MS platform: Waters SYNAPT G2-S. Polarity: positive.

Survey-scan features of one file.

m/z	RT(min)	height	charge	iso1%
103.019	6.28	6.3e2	-	-
240.266	6.28	4.0e2	-	-
949.278	6.28	3.8e2	-	-
71.048	6.32	5.5e2	-	-
950.272	6.34	4.0e2	-	-
550.617	6.34	3.7e2	-	-
411.102	6.34	5.9e2	-	-
909.241	6.35	7.3e2	-	-
1097.298	6.35	6.0e2	-	-
984.255	6.35	4.8e2	-	-
252.031	6.35	3.8e2	-	-
214.248	6.35	6.8e2	-	-
1128.287	6.35	5.1e2	1	109
710.189	6.35	4.4e2	-	-
836.221	6.35	4.2e2	1	41
1021.280	6.35	7.6e2	-	-
1095.305	6.35	4.7e2	-	-
908.248	6.36	5.1e2	-	-
250.073	6.38	5.8e2	-	-
1022.282	6.39	8.9e2	-	-
876.254	6.39	4.2e2	-	-
612.165	6.39	6.6e2	-	-
1096.302	6.39	5.9e2	-	-
1055.257	6.39	4.5e2	1	91
161.042	6.41	8.4e2	-	-
611.173	6.41	8.7e2	-	-
1095.288	6.41	4.0e2	-	-
799.230	6.41	6.8e2	-	-
1131.289	6.41	5.0e2	-	-
873.233	6.41	4.1e2	-	-
875.254	6.42	5.2e2	-	-
113.003	6.42	4.5e2	-	-
950.272	6.42	3.9e2	-	-
1023.279	6.43	8.6e2	1	55
980.262	6.43	8.1e2	-	-
687.186	6.43	8.2e2	-	-
761.209	6.43	6.4e2	-	-
98.974	6.44	5.0e2	-	-
611.167	6.44	7.6e2	-	-
1022.290	6.44	7.1e2	-	-
1171.312	6.44	4.2e2	-	-
250.071	6.44	3.9e2	-	-
686.193	6.44	7.3e2	-	-
459.466	6.45	5.4e2	-	-
981.268	6.45	6.0e2	-	-
1170.314	6.45	4.6e2	-	-
1054.265	6.46	6.9e2	-	-
250.074	6.46	6.3e2	-	-
612.170	6.46	5.6e2	-	-
688.186	6.46	4.0e2	-	-
1129.288	6.47	6.3e2	-	-
1095.298	6.47	5.4e2	1	91
1096.288	6.47	4.6e2	-	-
1055.265	6.48	4.9e2	-	-
536.146	6.49	4.4e2	-	-
1054.273	6.50	6.8e2	-	-
762.201	6.50	4.6e2	-	-
875.236	6.50	4.2e2	-	-
1169.312	6.55	3.9e2	-	-
909.236	6.56	6.3e2	-	-
163.039	6.56	5.3e2	-	-
263.100	6.57	7.5e2	-	-
1023.279	6.58	6.9e2	-	-
612.164	6.58	4.3e2	-	-
948.279	6.58	3.8e2	-	-
237.054	6.58	6.3e2	-	-
1057.276	6.58	6.1e2	-	-
337.088	6.58	4.2e2	-	-
1096.287	6.58	3.7e2	-	-
760.212	6.58	7.7e2	-	-
514.527	6.60	7.5e2	-	-
1055.274	6.60	7.4e2	-	-
173.060	6.60	3.6e2	-	-
1097.296	6.60	6.7e2	-	-
163.038	6.60	4.2e2	-	-
536.153	6.61	4.8e2	-	-
279.131	6.61	4.7e2	-	-
1171.314	6.61	4.2e2	1	66
983.253	6.61	6.4e2	-	-
1098.301	6.61	4.6e2	-	-
1021.282	6.62	6.9e2	-	-
1054.284	6.62	4.9e2	-	-
161.047	6.62	4.4e2	-	-
1130.288	6.62	5.6e2	-	-
907.253	6.64	5.3e2	-	-
799.237	6.64	4.1e2	-	-
875.236	6.65	4.1e2	-	-
1055.265	6.66	5.9e2	-	-
1022.282	6.66	6.8e2	-	-
948.252	6.67	5.9e2	-	-
980.268	6.67	4.6e2	-	-
337.091	6.67	3.6e2	-	-
981.244	6.68	5.4e2	-	-
910.240	6.68	3.9e2	-	-
1054.272	6.68	6.5e2	1	99
875.231	6.68	4.0e2	-	-
948.266	6.69	7.5e2	-	-
835.229	6.69	5.6e2	-	-
113.003	6.69	5.9e2	-	-
762.200	6.69	4.4e2	-	-
1128.289	6.69	3.9e2	-	-
427.071	6.69	3.7e2	-	-
1096.295	6.69	7.0e2	-	-
349.106	6.69	6.2e2	-	-
347.173	6.72	4.2e2	-	-
141.034	6.72	8.4e2	-	-
950.262	6.72	5.1e2	-	-
81.069	6.72	4.0e2	-	-
800.225	6.73	4.2e2	-	-
1170.314	6.73	4.0e2	-	-
1097.312	6.73	3.8e2	-	-
982.261	6.76	7.6e2	-	-
876.244	6.76	4.3e2	-	-
909.235	6.76	5.8e2	-	-
536.158	6.76	3.8e2	-	-
1023.288	6.77	5.7e2	-	-
173.060	6.77	3.7e2	-	-
687.192	6.78	5.8e2	1	58
873.253	6.79	6.3e2	-	-
801.229	6.79	3.7e2	-	-
836.220	6.80	4.6e2	1	41
1054.279	6.81	4.1e2	-	-
800.234	6.82	3.9e2	-	-
1022.285	6.83	8.2e2	-	-
411.101	6.83	6.8e2	1	23
427.077	6.83	4.2e2	-	-
361.086	6.84	6.6e2	-	-
297.141	6.84	5.1e2	-	-
92.999	6.84	6.5e2	-	-
906.252	6.84	6.1e2	-	-
486.493	6.85	8.0e2	-	-
101.003	6.85	4.2e2	-	-
874.252	6.85	5.7e2	-	-
459.465	6.85	4.3e2	-	-
949.253	6.86	7.2e2	1	50
1130.290	6.86	3.8e2	1	69
550.615	6.86	3.7e2	-	-
1096.303	6.86	4.4e2	-	-
762.202	6.86	4.0e2	-	-
263.100	6.89	7.4e2	-	-
909.238	6.89	5.1e2	-	-
835.220	6.90	7.1e2	-	-
141.034	6.90	7.3e2	-	-
687.190	6.90	6.0e2	-	-
1054.271	6.90	5.7e2	-	-
1024.283	6.91	4.5e2	-	-
686.193	6.91	6.9e2	-	-
104.998	6.91	5.9e2	-	-
950.265	6.91	4.6e2	-	-
337.090	6.91	4.1e2	-	-
515.526	6.91	6.6e2	-	-
949.273	6.91	5.6e2	-	-
1096.292	6.91	4.0e2	-	-
800.229	6.91	3.7e2	-	-
265.044	6.92	7.0e2	-	-
459.466	6.92	4.3e2	-	-
279.130	6.92	6.4e2	-	-
515.303	6.92	4.2e2	-	-
297.143	6.93	5.1e2	-	-
909.239	6.93	5.0e2	1	44
1096.310	6.93	5.0e2	-	-
1021.289	6.93	3.8e2	1	78
761.208	6.93	6.3e2	-	-
1055.281	6.93	6.1e2	-	-
980.243	6.94	5.2e2	-	-
81.069	6.94	4.0e2	-	-
688.188	6.94	4.2e2	-	-
980.267	6.94	4.0e2	-	-
182.186	6.94	7.4e2	-	-
133.029	6.95	5.3e2	-	-
305.297	6.96	8.9e2	-	-
107.014	6.96	4.7e2	-	-
455.109	6.96	4.4e2	-	-
163.039	6.96	4.3e2	-	-
1098.296	6.96	4.1e2	-	-
250.075	6.96	4.1e2	-	-
983.263	7.00	4.6e2	-	-
799.230	7.00	5.9e2	-	-
237.052	7.00	5.1e2	-	-
411.106	7.00	5.0e2	-	-
1054.268	7.00	4.6e2	-	-
613.170	7.00	4.0e2	-	-
284.327	7.01	3.7e2	-	-
982.249	7.02	7.9e2	-	-
874.245	7.02	6.6e2	-	-
984.252	7.02	4.2e2	-	-
459.468	7.03	4.9e2	-	-
459.464	7.03	3.8e2	-	-
948.256	7.06	4.9e2	-	-
536.152	7.06	4.8e2	-	-
947.252	7.06	4.4e2	-	-
1023.290	7.06	4.1e2	1	92
1021.281	7.07	7.2e2	-	-
237.053	7.07	6.1e2	-	-
252.031	7.07	3.7e2	-	-
1055.276	7.07	6.4e2	-	-
265.045	7.07	6.8e2	-	-
336.094	7.08	6.5e2	-	-
1022.290	7.08	4.0e2	-	-
1097.309	7.08	3.9e2	-	-
217.046	7.08	5.8e2	-	-
611.178	7.08	3.9e2	-	-
263.101	7.09	6.6e2	-	-
909.240	7.09	5.0e2	-	-
1054.270	7.09	4.1e2	-	-
240.264	7.09	4.7e2	-	-
427.070	7.10	3.6e2	-	-
980.257	7.11	8.8e2	1	86
349.106	7.11	7.3e2	-	-
949.271	7.11	5.3e2	-	-
536.158	7.11	3.7e2	-	-
1055.267	7.12	4.9e2	1	88
1098.299	7.12	3.8e2	-	-
455.107	7.13	4.6e2	-	-
1054.279	7.13	4.7e2	-	-
427.070	7.14	3.9e2	-	-
949.262	7.15	6.7e2	1	50
464.275	7.15	4.5e2	-	-
982.251	7.15	7.0e2	-	-
1023.276	7.15	6.5e2	-	-
250.073	7.15	5.9e2	-	-
214.249	7.15	5.2e2	-	-
515.530	7.15	4.4e2	-	-
980.259	7.15	7.5e2	-	-
237.052	7.15	7.0e2	-	-
1021.291	7.15	5.3e2	-	-
835.220	7.16	7.4e2	-	-
455.105	7.16	4.9e2	-	-
799.229	7.17	5.4e2	-	-
875.246	7.17	6.1e2	1	38
1055.280	7.19	5.1e2	-	-
983.254	7.19	5.0e2	1	50
147.045	7.19	4.4e2	-	-
536.154	7.21	6.5e2	-	-
762.199	7.21	4.4e2	-	-
447.123	7.25	4.4e2	-	-
250.076	7.25	4.3e2	-	-
1129.291	7.25	3.9e2	-	-
800.224	7.25	3.8e2	-	-
874.249	7.25	6.7e2	-	-
337.090	7.25	4.8e2	-	-
1024.278	7.25	4.2e2	1	41
515.528	7.25	3.7e2	-	-
313.031	7.25	3.6e2	-	-
71.048	7.26	6.5e2	-	-
947.263	7.26	8.0e2	-	-
908.239	7.26	7.4e2	-	-
347.174	7.26	3.9e2	-	-
297.141	7.26	4.9e2	-	-
459.462	7.26	3.7e2	-	-
104.998	7.27	5.0e2	-	-
761.207	7.27	5.0e2	-	-
1056.271	7.29	5.0e2	1	64
173.060	7.29	4.3e2	-	-
349.109	7.30	5.0e2	-	-
1022.280	7.30	5.0e2	-	-
71.048	7.30	5.5e2	-	-
875.250	7.30	5.3e2	-	-
253.027	7.30	4.1e2	-	-
265.045	7.32	7.5e2	-	-
612.170	7.32	5.8e2	-	-
1056.267	7.34	4.3e2	-	-
134.024	7.34	3.8e2	-	-
611.171	7.37	5.6e2	-	-
524.277	7.37	3.8e2	-	-
1051.657	7.38	9.0e2	1	40
354.164	7.38	7.0e2	-	-
382.196	7.38	6.2e2	-	-
208.059	7.38	3.7e2	-	-
1038.587	7.40	7.5e2	1	55
321.251	7.40	7.1e2	1	29
576.202	7.40	7.0e2	-	-
520.237	7.40	5.8e2	-	-
1017.099	7.40	4.2e2	1	65
467.284	7.41	6.8e2	-	-
1054.560	7.41	6.2e2	1	57
909.237	7.41	4.3e2	-	-
558.347	7.44	6.3e2	-	-
504.264	7.44	6.0e2	1	35
486.255	7.44	3.7e2	-	-
499.308	7.44	6.2e2	-	-
611.173	7.44	5.1e2	-	-
716.329	7.47	8.2e2	-	-
519.329	7.47	5.1e2	-	-
519.311	7.47	3.8e2	-	-
610.174	7.48	7.8e2	-	-
873.257	7.48	4.8e2	-	-
536.153	7.49	4.1e2	-	-
237.056	7.51	5.1e2	-	-
279.130	7.51	4.9e2	-	-
466.266	7.51	8.1e2	-	-
518.327	7.51	8.1e2	-	-
262.057	7.52	5.1e2	-	-
873.247	7.53	7.2e2	-	-
427.070	7.53	5.6e2	-	-
1055.277	7.53	5.1e2	-	-
337.088	7.53	5.0e2	-	-
284.325	7.53	4.9e2	1	25
253.029	7.53	4.4e2	-	-
265.045	7.55	6.6e2	-	-
163.039	7.55	4.9e2	-	-
949.256	7.57	4.0e2	-	-
981.265	7.57	5.2e2	-	-
1023.280	7.58	5.3e2	-	-
947.270	7.58	5.2e2	-	-
354.162	7.58	4.7e2	1	32
875.240	7.58	4.0e2	-	-
237.053	7.59	8.1e2	-	-
947.261	7.59	6.3e2	-	-
253.027	7.59	3.9e2	-	-
265.043	7.59	6.7e2	-	-
514.520	7.60	7.3e2	-	-
113.004	7.60	6.9e2	-	-
132.014	7.60	3.7e2	-	-
761.207	7.60	7.4e2	-	-
980.256	7.62	8.6e2	-	-
948.266	7.62	5.9e2	-	-
263.100	7.62	9.0e2	-	-
687.191	7.62	5.2e2	-	-
107.014	7.62	4.0e2	-	-
147.044	7.62	3.9e2	-	-
237.057	7.63	7.3e2	-	-
982.260	7.63	4.4e2	-	-
906.231	7.63	7.5e2	-	-
982.255	7.63	6.3e2	-	-
949.277	7.63	4.4e2	-	-
1056.272	7.64	4.5e2	-	-
949.261	7.64	5.8e2	1	53
1055.283	7.64	4.2e2	-	-
284.327	7.64	3.7e2	-	-
908.233	7.66	7.1e2	-	-
487.495	7.67	3.7e2	-	-
873.251	7.68	5.9e2	-	-
240.264	7.68	4.4e2	-	-
113.003	7.69	8.4e2	-	-
874.249	7.69	6.7e2	-	-
1055.274	7.71	6.0e2	-	-
874.239	7.71	5.1e2	-	-
305.300	7.71	4.8e2	-	-
1054.269	7.71	4.4e2	-	-
949.265	7.72	4.8e2	-	-
799.225	7.72	4.2e2	1	74
909.240	7.72	3.8e2	-	-
129.034	7.74	7.0e2	-	-
62.990	7.74	3.9e2	-	-
610.170	7.76	8.5e2	-	-
297.143	7.76	5.5e2	-	-
214.249	7.76	4.2e2	-	-
687.185	7.76	4.5e2	-	-
427.074	7.77	5.8e2	-	-
761.199	7.77	5.3e2	-	-
761.207	7.77	6.9e2	-	-
132.014	7.77	3.9e2	-	-
354.161	7.78	6.0e2	-	-
875.245	7.78	5.9e2	-	-
255.131	7.78	4.3e2	-	-
536.153	7.78	3.9e2	-	-
949.256	7.78	5.1e2	-	-
265.044	7.78	6.7e2	-	-
909.234	7.78	6.0e2	-	-
947.262	7.78	6.0e2	-	-
147.044	7.79	4.0e2	-	-
1021.280	7.79	4.8e2	-	-
907.241	7.79	8.3e2	-	-
686.179	7.79	6.0e2	-	-
906.227	7.79	4.6e2	-	-
1057.272	7.79	3.7e2	-	-
445.085	7.80	3.8e2	-	-
910.234	7.80	3.7e2	1	26
514.525	7.80	8.2e2	-	-
908.229	7.80	6.7e2	-	-
103.019	7.80	5.9e2	-	-
252.030	7.80	3.9e2	-	-
347.173	7.80	3.8e2	-	-
240.264	7.80	4.4e2	-	-
354.159	7.81	5.4e2	-	-
948.261	7.81	5.2e2	-	-
982.264	7.81	3.9e2	-	-
759.194	7.82	4.8e2	-	-
279.131	7.82	8.6e2	-	-
1023.288	7.82	4.6e2	-	-
458.457	7.82	4.5e2	-	-
252.033	7.82	4.4e2	-	-
983.255	7.83	4.5e2	-	-
1054.272	7.83	4.4e2	-	-
81.069	7.83	5.2e2	-	-
950.261	7.83	3.7e2	-	-
447.122	7.83	4.1e2	-	-
1022.287	7.84	4.3e2	-	-
182.187	7.85	6.1e2	-	-
361.353	7.86	4.4e2	-	-
341.212	7.86	3.8e2	-	-
981.261	7.86	7.5e2	-	-
161.048	7.86	6.9e2	-	-
427.077	7.86	6.6e2	-	-
948.265	7.86	5.0e2	-	-
107.014	7.86	4.7e2	-	-
1021.282	7.86	4.1e2	-	-
219.009	7.86	3.9e2	-	-
710.185	7.86	3.8e2	-	-
